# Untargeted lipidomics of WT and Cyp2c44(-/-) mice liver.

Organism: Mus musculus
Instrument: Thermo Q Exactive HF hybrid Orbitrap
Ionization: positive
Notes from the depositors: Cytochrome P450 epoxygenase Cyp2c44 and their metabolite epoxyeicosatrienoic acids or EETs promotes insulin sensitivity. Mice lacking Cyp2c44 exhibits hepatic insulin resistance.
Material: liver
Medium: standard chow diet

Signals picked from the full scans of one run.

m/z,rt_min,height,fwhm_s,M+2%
471.2200,6.52,1.1e6,4,-
415.1941,6.52,1.1e6,4,-
493.3128,6.52,1.1e6,4,-
443.2253,6.52,1.1e6,5,-
367.1729,6.52,1.1e6,5,-
325.1261,6.52,1.1e6,4,-
408.3076,6.52,1.1e6,7,-
499.2499,6.52,1.0e6,4,-
343.1734,6.52,1.0e6,5,-
369.1887,6.52,9.8e5,4,-
435.3087,6.52,9.7e5,4,-
363.2872,6.52,9.7e5,6,-
427.1940,6.52,9.7e5,4,-
488.3584,6.52,9.7e5,4,-
383.2045,6.52,9.7e5,5,-
561.4501,6.52,9.6e5,5,-
491.3704,6.52,9.6e5,6,-
337.1623,6.52,9.4e5,5,-
661.4291,6.52,9.3e5,6,-
617.4770,6.52,9.2e5,4,-
371.1681,6.52,9.2e5,4,-
299.1473,6.52,9.1e5,6,-
357.1520,6.52,9.1e5,4,-
560.3690,6.54,7.9e6,4,-
482.4310,6.54,2.0e6,4,-
466.3526,6.54,1.9e6,4,-
427.3031,6.54,1.8e6,3,-
850.5237,6.54,1.6e6,7,-
654.3757,6.54,1.4e6,4,-
860.5391,6.54,1.2e6,8,-
457.2411,6.54,9.9e5,5,-
876.5366,6.55,3.7e6,5,-
433.2929,6.55,3.5e6,3,-
477.2615,6.55,2.9e6,4,-
892.5325,6.55,2.4e6,5,-
369.2978,6.55,2.4e6,3,-
508.3755,6.55,1.9e6,8,-
364.3422,6.55,9.8e5,4,-
439.3053,6.57,5.0e6,5,-
411.3106,6.58,8.9e6,4,-
